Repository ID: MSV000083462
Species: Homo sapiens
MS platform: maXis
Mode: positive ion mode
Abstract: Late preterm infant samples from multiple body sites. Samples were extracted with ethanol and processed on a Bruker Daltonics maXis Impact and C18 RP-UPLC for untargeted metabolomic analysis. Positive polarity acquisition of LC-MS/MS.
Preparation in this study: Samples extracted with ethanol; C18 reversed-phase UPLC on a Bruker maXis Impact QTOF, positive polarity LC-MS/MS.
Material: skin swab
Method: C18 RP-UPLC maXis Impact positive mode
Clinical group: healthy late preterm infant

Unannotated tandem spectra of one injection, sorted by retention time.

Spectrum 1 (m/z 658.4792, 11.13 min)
Abundant [> 30 %] | 621.4264 / 554.3724 / 525.3549 / 505.3386 / 496.3341 / 467.3131 / 447.2963 / 438.7920 / 438.2912 / 409.7685 / 409.2692 / 389.2540 / 380.2468 / 117.0916

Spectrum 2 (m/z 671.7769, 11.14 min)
Low abundance [≤ 10 %] | 669.4646 / 669.1306 / 563.3842 / 505.3383 / 389.2495 / 365.1470 / 307.1060 / 232.1156 / 209.0327 / 174.0740
Less abundant [10–30 %] | 667.7916
Abundant [> 30 %] | 668.7971 / 668.4608 / 668.1271

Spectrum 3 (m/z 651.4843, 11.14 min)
Less abundant [10–30 %] | 563.3795 / 389.2541 / 338.1106 / 175.1317 / 166.1278 / 117.0918
Abundant [> 30 %] | 648.7797 / 648.4451 / 648.1119 / 505.3396 / 447.2935 / 337.1069 / 137.1065 / 108.0856

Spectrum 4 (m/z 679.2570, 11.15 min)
Low abundance [≤ 10 %] | 677.4160 / 677.1172 / 676.7827 / 563.3852 / 496.3292 / 467.3104 / 447.3008 / 290.8766 / 288.8790 / 117.0906
Less abundant [10–30 %] | 366.1401 / 338.1083
Abundant [> 30 %] | 365.1383 / 337.1045

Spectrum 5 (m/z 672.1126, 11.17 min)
Low abundance [≤ 10 %] | 672.1210 / 669.4588 / 621.4180 / 563.3821 / 447.2965 / 389.2525 / 307.1075 / 286.8862 / 249.0651 / 174.0715
Less abundant [10–30 %] | 668.1253
Abundant [> 30 %] | 669.1309 / 668.7964 / 668.4603

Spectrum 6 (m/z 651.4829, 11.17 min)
Less abundant [10–30 %] | 563.3836 / 505.3382 / 447.2982 / 389.2534 / 338.1112 / 233.1753 / 175.1337 / 166.1287 / 157.1239
Abundant [> 30 %] | 648.4440 / 337.1069 / 137.1069 / 117.0921 / 108.0865

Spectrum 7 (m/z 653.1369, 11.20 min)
Less abundant [10–30 %] | 621.4183 / 563.3763 / 505.3405 / 447.2975 / 389.2530 / 338.1121 / 166.1283 / 157.1210 / 137.1062 / 115.0762
Abundant [> 30 %] | 337.1054 / 175.1325 / 117.0912 / 108.0863

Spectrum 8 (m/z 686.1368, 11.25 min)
Low abundance [≤ 10 %] | 679.4578 / 563.3763 / 467.3065 / 447.2968 / 445.2829 / 438.2880 / 409.2715 / 337.1024 / 290.1586 / 117.0926 / 87.0437
Less abundant [10–30 %] | 524.3470 / 232.1159
Abundant [> 30 %] | 686.1298

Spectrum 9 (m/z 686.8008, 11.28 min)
Low abundance [≤ 10 %] | 621.4147 / 563.3768 / 554.3759 / 525.8533 / 505.3336 / 496.3345 / 467.3074 / 447.2957 / 438.2900 / 409.2661 / 408.2624 / 389.2513 / 174.0726
Abundant [> 30 %] | 686.8038

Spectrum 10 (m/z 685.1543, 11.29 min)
Abundant [> 30 %] | 679.4627 / 621.4194 / 619.4108 / 563.3769 / 505.3369 / 496.3313 / 467.8099 / 467.3092 / 466.3033 / 447.2845 / 438.2921 / 389.2476 / 380.7541 / 337.1046

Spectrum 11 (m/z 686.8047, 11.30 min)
Low abundance [≤ 10 %] | 679.4648 / 621.4228 / 563.3855 / 525.3621 / 505.3307 / 496.3326 / 467.3079 / 447.2967 / 438.2900 / 389.2532 / 380.7459 / 380.2513 / 261.1360
Abundant [> 30 %] | 686.8040

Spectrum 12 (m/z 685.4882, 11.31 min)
Abundant [> 30 %] | 679.4705 / 621.4201 / 563.3796 / 525.3539 / 505.3347 / 496.3315 / 467.3091 / 447.2951 / 438.2880 / 409.2722 / 389.2499 / 380.2467 / 337.1004 / 117.0900

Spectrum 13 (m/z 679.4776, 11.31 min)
Low abundance [≤ 10 %] | 380.2473
Less abundant [10–30 %] | 677.7884 / 496.3326 / 467.3138 / 447.2975 / 438.2868 / 409.2678 / 366.1414 / 338.1104
Abundant [> 30 %] | 677.4595 / 677.1213 / 676.7883 / 365.1387 / 337.1070

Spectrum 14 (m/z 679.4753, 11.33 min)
Less abundant [10–30 %] | 677.7900 / 496.3280 / 467.3096 / 447.2953 / 438.2917 / 409.2700 / 389.2516 / 366.1433 / 186.1260
Abundant [> 30 %] | 677.4509 / 677.1240 / 676.7869 / 365.1382 / 337.1060

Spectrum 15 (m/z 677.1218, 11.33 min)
Less abundant [10–30 %] | 525.3519 / 496.3341 / 467.3110 / 447.2920 / 438.2909 / 437.2856 / 409.2694 / 389.2506 / 380.2475 / 366.1384 / 117.0920
Abundant [> 30 %] | 677.1208 / 365.1374 / 337.1042

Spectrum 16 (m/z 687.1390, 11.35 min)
Low abundance [≤ 10 %] | 679.4693 / 621.4181 / 563.3812 / 505.3394 / 496.8327 / 496.3333 / 467.3104 / 447.2939 / 438.7901 / 438.2896 / 409.2697 / 389.2538 / 380.2486
Abundant [> 30 %] | 687.1391

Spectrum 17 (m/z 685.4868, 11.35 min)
Abundant [> 30 %] | 679.4622 / 621.4217 / 563.3743 / 525.8562 / 505.3384 / 496.3268 / 467.8073 / 467.3123 / 447.2939 / 438.2879 / 409.7712 / 409.2658 / 389.2560 / 117.0904

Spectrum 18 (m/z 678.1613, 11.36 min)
Less abundant [10–30 %] | 525.3527 / 496.3293 / 467.3106 / 447.2954 / 438.7931 / 409.2697 / 389.2526 / 380.2479 / 366.1421 / 351.2262 / 117.0916
Abundant [> 30 %] | 438.2904 / 365.1377 / 337.1061

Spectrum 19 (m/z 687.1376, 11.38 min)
Low abundance [≤ 10 %] | 679.4675 / 621.4189 / 563.3801 / 505.3377 / 496.3271 / 467.8141 / 467.3144 / 447.2964 / 438.7889 / 438.2905 / 409.2677 / 389.2514 / 380.2468
Abundant [> 30 %] | 687.1391

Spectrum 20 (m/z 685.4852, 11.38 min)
Abundant [> 30 %] | 679.4630 / 621.4247 / 563.3790 / 505.3371 / 496.3302 / 467.8152 / 467.3088 / 447.2936 / 438.2909 / 409.7704 / 409.2695 / 389.2518 / 380.2446 / 175.1329

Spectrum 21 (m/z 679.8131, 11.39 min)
Less abundant [10–30 %] | 525.3544 / 505.3368 / 438.7917 / 409.2678 / 366.1413 / 351.2255
Abundant [> 30 %] | 496.3323 / 467.3090 / 447.2949 / 438.2893 / 389.2529 / 380.2474 / 365.1385 / 337.1048

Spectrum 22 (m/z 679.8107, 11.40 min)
Abundant [> 30 %] | 677.1199 / 563.3801 / 554.3730 / 505.3376 / 496.3308 / 467.3122 / 447.2945 / 438.2893 / 409.2669 / 389.2535 / 380.2451 / 366.1401 / 365.1372 / 337.1061

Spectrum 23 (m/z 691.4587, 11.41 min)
Low abundance [≤ 10 %] | 691.4617 / 687.1391 / 679.4640 / 621.4211 / 563.3809 / 447.2964 / 307.1081 / 249.0622 / 247.0490
Less abundant [10–30 %] | 688.8091 / 687.4696
Abundant [> 30 %] | 688.4763 / 688.1413 / 687.8069

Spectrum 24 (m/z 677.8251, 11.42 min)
Less abundant [10–30 %] | 621.4197 / 563.3810 / 525.3532 / 496.3319 / 389.2521 / 380.2466 / 366.1409 / 351.2256
Abundant [> 30 %] | 467.3102 / 447.2959 / 438.2881 / 409.2676 / 365.1361 / 337.1048

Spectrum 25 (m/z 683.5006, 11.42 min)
Abundant [> 30 %] | 679.4625 / 621.4229 / 525.3539 / 505.3371 / 496.3324 / 467.8126 / 467.3106 / 447.2945 / 438.7911 / 438.2896 / 409.7685 / 409.2681 / 389.2520 / 380.2461

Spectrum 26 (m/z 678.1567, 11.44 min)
Less abundant [10–30 %] | 525.3541 / 505.3365 / 409.7702 / 351.2259 / 175.1344 / 117.0908
Abundant [> 30 %] | 496.3311 / 467.3116 / 447.2962 / 438.2889 / 409.2678 / 380.2475 / 365.1389 / 337.1075

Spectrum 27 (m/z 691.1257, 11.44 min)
Low abundance [≤ 10 %] | 688.8085 / 687.6715 / 686.8032 / 679.4611 / 621.4224 / 505.3463 / 447.2980 / 423.1895 / 209.0298
Less abundant [10–30 %] | 688.4786 / 687.1395
Abundant [> 30 %] | 688.1404 / 687.8071 / 687.4733

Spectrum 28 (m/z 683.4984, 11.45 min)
Abundant [> 30 %] | 679.4647 / 621.4227 / 563.3802 / 525.3535 / 505.3371 / 496.3322 / 467.8126 / 467.3104 / 447.2966 / 438.2893 / 409.7695 / 409.2699 / 389.2517 / 380.2472

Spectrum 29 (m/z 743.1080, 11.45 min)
Low abundance [≤ 10 %] | 688.4796 / 686.7263
Less abundant [10–30 %] | 688.1401 / 687.8083
Abundant [> 30 %] | 687.4733 / 687.1395 / 686.8047

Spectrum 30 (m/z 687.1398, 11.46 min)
Low abundance [≤ 10 %] | 679.4631 / 621.4202 / 563.3807 / 554.3735 / 525.3558 / 505.3379 / 496.3318 / 467.3110 / 447.2944 / 438.2888 / 409.2699 / 389.2526 / 380.2452
Abundant [> 30 %] | 687.1391

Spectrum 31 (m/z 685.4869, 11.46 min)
Abundant [> 30 %] | 679.4623 / 621.4176 / 563.3793 / 525.3522 / 505.3358 / 496.8333 / 496.3319 / 467.8131 / 467.3122 / 447.2973 / 438.2899 / 409.2692 / 389.2528 / 380.2480

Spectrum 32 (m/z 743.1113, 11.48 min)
Low abundance [≤ 10 %] | 688.8168 / 688.4857 / 688.4471
Less abundant [10–30 %] | 688.1376 / 687.8069
Abundant [> 30 %] | 687.4744 / 687.1390 / 686.8054

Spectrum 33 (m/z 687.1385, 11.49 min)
Low abundance [≤ 10 %] | 679.4638 / 621.4223 / 563.3819 / 525.3524 / 505.3369 / 496.3326 / 467.8134 / 467.3107 / 447.2939 / 438.2894 / 409.2686 / 389.2529 / 380.2460
Abundant [> 30 %] | 687.1386

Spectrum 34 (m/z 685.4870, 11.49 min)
Abundant [> 30 %] | 679.4595 / 621.4205 / 563.3761 / 525.3547 / 505.3390 / 496.3313 / 467.3113 / 447.2958 / 438.7939 / 438.2903 / 409.2672 / 389.2537 / 380.2469 / 371.2430

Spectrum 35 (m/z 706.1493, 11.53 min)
Low abundance [≤ 10 %] | 687.1340 / 686.8126 / 679.4453 / 621.4406 / 496.3380 / 438.2840 / 437.2849 / 389.2534 / 292.1704 / 249.0679 / 203.0959
Less abundant [10–30 %] | 366.1374
Abundant [> 30 %] | 706.1475 / 365.1362

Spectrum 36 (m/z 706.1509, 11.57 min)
Low abundance [≤ 10 %] | 679.4603 / 505.3405 / 496.3282 / 467.3127 / 438.7887 / 438.2915 / 437.2838 / 409.2720 / 380.2535 / 379.2368 / 117.0918
Less abundant [10–30 %] | 366.1384
Abundant [> 30 %] | 706.1519 / 365.1357

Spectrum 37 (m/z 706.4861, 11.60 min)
Low abundance [≤ 10 %] | 679.4664 / 563.3821 / 503.3224 / 496.3361 / 447.2998 / 445.2771 / 438.2867 / 409.2693 / 389.2538 / 371.2461 / 366.1431 / 290.1600
Abundant [> 30 %] | 706.4851 / 365.1378

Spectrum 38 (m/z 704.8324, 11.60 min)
Low abundance [≤ 10 %] | 438.7925 / 389.2507
Less abundant [10–30 %] | 621.4165 / 496.3315 / 467.8146 / 467.3042 / 447.2935 / 438.2871 / 409.2618 / 380.7535 / 380.2476 / 366.1418 / 175.1339
Abundant [> 30 %] | 365.1369

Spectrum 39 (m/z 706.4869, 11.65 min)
Low abundance [≤ 10 %] | 679.4642 / 621.4229 / 563.3773 / 525.3491 / 505.3379 / 496.3350 / 467.3099 / 447.2968 / 438.2889 / 409.2663 / 380.2426 / 175.1347
Less abundant [10–30 %] | 365.1363
Abundant [> 30 %] | 706.4868

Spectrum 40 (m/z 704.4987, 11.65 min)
Less abundant [10–30 %] | 621.4247 / 563.3766 / 525.3569 / 505.3321 / 496.8387 / 438.7914 / 380.2466
Abundant [> 30 %] | 679.4617 / 496.3321 / 467.3152 / 447.2938 / 438.2895 / 409.2673 / 365.1383

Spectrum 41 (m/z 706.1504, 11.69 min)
Low abundance [≤ 10 %] | 679.4599 / 621.4244 / 563.3747 / 525.3503 / 505.3364 / 496.3331 / 467.3118 / 447.2919 / 438.7936 / 438.2898 / 409.2706 / 389.2563 / 365.1381
Abundant [> 30 %] | 706.1509

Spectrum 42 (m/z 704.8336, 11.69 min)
Less abundant [10–30 %] | 496.3289 / 389.2493 / 117.0907
Abundant [> 30 %] | 679.4632 / 621.4211 / 563.3784 / 525.3517 / 505.3320 / 467.3111 / 447.2948 / 438.2896 / 409.2680 / 380.2485 / 365.1375

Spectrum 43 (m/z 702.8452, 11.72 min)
Abundant [> 30 %] | 679.4648 / 621.4237 / 525.3497 / 496.3311 / 467.8107 / 467.3089 / 447.2944 / 438.7926 / 438.2871 / 409.7694 / 409.2698 / 389.2512 / 380.2466 / 365.1373

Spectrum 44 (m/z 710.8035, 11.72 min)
Low abundance [≤ 10 %] | 710.8018 / 708.4904 / 708.1517 / 706.4854 / 621.4221 / 563.3769 / 389.2501 / 366.1455 / 209.0327
Less abundant [10–30 %] | 707.8204 / 706.8243 / 365.1386
Abundant [> 30 %] | 707.4873 / 707.1542

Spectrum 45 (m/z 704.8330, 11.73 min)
Abundant [> 30 %] | 679.4612 / 621.4215 / 563.3791 / 525.8510 / 525.3540 / 505.3358 / 496.3321 / 467.3123 / 447.2936 / 438.2887 / 409.2674 / 389.2521 / 380.2493 / 365.1370

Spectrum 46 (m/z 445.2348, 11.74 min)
Low abundance [≤ 10 %] | 399.2330 / 390.1696 / 389.1722 / 315.0998
Abundant [> 30 %] | 445.2369 / 443.3385

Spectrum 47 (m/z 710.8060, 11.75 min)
Low abundance [≤ 10 %] | 710.8056 / 708.1545 / 706.4854 / 621.4152 / 447.2983 / 366.1436 / 307.1031 / 232.1133 / 203.0944
Less abundant [10–30 %] | 707.8203 / 706.8192 / 365.1381
Abundant [> 30 %] | 707.4885 / 707.1526

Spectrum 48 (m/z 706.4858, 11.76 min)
Low abundance [≤ 10 %] | 679.4648 / 621.4207 / 525.3536 / 505.3371 / 496.3281 / 467.8112 / 467.3102 / 447.2953 / 438.2896 / 409.2679 / 389.2507 / 380.2464 / 365.1372
Abundant [> 30 %] | 706.4851

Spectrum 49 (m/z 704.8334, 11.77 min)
Abundant [> 30 %] | 679.4637 / 621.4214 / 563.3782 / 525.3517 / 505.3363 / 496.8293 / 496.3315 / 467.3116 / 447.2957 / 438.2899 / 409.2665 / 389.2528 / 380.2457 / 365.1365

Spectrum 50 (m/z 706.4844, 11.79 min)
Low abundance [≤ 10 %] | 679.4598 / 621.4218 / 525.3504 / 505.3344 / 496.8321 / 496.3303 / 467.3092 / 447.2944 / 438.2881 / 409.2661 / 389.2531 / 380.2471 / 365.1376
Abundant [> 30 %] | 706.4846

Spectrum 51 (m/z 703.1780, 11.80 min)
Abundant [> 30 %] | 679.4617 / 621.4191 / 554.3735 / 525.3500 / 505.3350 / 496.3320 / 467.3102 / 447.2931 / 438.7915 / 438.2884 / 409.2692 / 389.2523 / 380.2435 / 365.1368

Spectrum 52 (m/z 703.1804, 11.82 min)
Abundant [> 30 %] | 679.4676 / 621.4189 / 525.3525 / 505.3394 / 496.8304 / 496.3311 / 467.3091 / 447.2944 / 438.7888 / 438.2892 / 409.2679 / 389.2523 / 380.2466 / 365.1379

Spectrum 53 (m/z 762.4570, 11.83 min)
Low abundance [≤ 10 %] | 706.5999 / 706.0260
Less abundant [10–30 %] | 707.4822
Abundant [> 30 %] | 707.1525 / 706.8193 / 706.4857 / 706.1511

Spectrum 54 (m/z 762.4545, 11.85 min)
Low abundance [≤ 10 %] | 707.8254 / 706.7266 / 706.2712 / 706.0601
Less abundant [10–30 %] | 707.4843 / 707.1522
Abundant [> 30 %] | 706.8201 / 706.4827 / 706.1500

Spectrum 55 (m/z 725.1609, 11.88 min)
Low abundance [≤ 10 %] | 706.8232 / 706.4725 / 467.8146 / 467.3092 / 447.2956 / 438.2879 / 437.2887 / 409.2691
Less abundant [10–30 %] | 706.1436
Abundant [> 30 %] | 725.1570

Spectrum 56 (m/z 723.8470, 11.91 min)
Abundant [> 30 %] | 706.4924 / 706.1420 / 679.4585 / 677.4413 / 525.8504 / 525.3541 / 505.3362 / 496.3272 / 447.2921 / 438.2829 / 409.2711 / 380.7556 / 175.1324 / 115.0774

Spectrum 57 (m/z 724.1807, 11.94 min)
Abundant [> 30 %] | 706.1503 / 679.4644 / 525.3455 / 503.3231 / 496.3263 / 467.3093 / 447.2950 / 438.7838 / 438.2995 / 409.2729 / 408.2564 / 380.2533 / 175.1295 / 117.0928

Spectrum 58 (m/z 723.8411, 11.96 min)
Abundant [> 30 %] | 679.4646 / 621.4198 / 563.3760 / 554.3765 / 525.8683 / 525.3564 / 496.3251 / 467.8138 / 467.3098 / 409.7701 / 409.2679 / 380.2454 / 186.1230 / 117.0940

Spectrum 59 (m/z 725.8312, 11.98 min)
Low abundance [≤ 10 %] | 621.4208 / 583.4021 / 554.8662 / 525.3483 / 496.8301 / 496.3286 / 467.3105 / 447.2971 / 438.2879 / 409.7695 / 409.2725 / 389.2486 / 351.2245
Abundant [> 30 %] | 725.8306

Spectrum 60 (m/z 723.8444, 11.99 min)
Abundant [> 30 %] | 679.4579 / 621.4244 / 583.8911 / 526.3537 / 496.8376 / 496.3291 / 467.8098 / 467.3107 / 447.2909 / 438.7838 / 438.2860 / 409.2702 / 371.2424 / 117.0912

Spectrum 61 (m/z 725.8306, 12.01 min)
Low abundance [≤ 10 %] | 679.4584 / 621.4135 / 505.3419 / 496.8311 / 496.3305 / 467.3069 / 447.2949 / 438.7934 / 438.2919 / 409.2691 / 380.2417 / 371.2404 / 351.2248
Abundant [> 30 %] | 725.8296

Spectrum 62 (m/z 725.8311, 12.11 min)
Low abundance [≤ 10 %] | 679.4649 / 563.3789 / 525.8529 / 525.3549 / 505.3358 / 496.3292 / 467.3085 / 447.2952 / 438.7934 / 438.2905 / 409.2690 / 175.1343 / 117.0909
Abundant [> 30 %] | 725.8306

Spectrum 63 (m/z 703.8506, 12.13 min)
Low abundance [≤ 10 %] | 467.3160 / 438.2859 / 384.3276 / 233.1684 / 115.0754 / 108.0854 / 87.0469
Less abundant [10–30 %] | 366.1417 / 190.9002 / 175.1328 / 117.0906
Abundant [> 30 %] | 365.1386

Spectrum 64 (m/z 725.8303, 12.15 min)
Low abundance [≤ 10 %] | 679.4556 / 621.4149 / 525.8573 / 525.3461 / 496.8354 / 496.3255 / 467.8056 / 467.3083 / 447.2870 / 438.2898 / 409.7753 / 409.2660 / 380.2472
Abundant [> 30 %] | 725.8306

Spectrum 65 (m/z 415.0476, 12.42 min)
Low abundance [≤ 10 %] | 284.0285 / 265.0170 / 230.9952 / 220.9896 / 195.0113 / 194.9738 / 168.9932
Less abundant [10–30 %] | 283.0248 / 238.9979 / 212.9841 / 150.9837 / 150.0628
Abundant [> 30 %] | 149.0594 / 105.0341
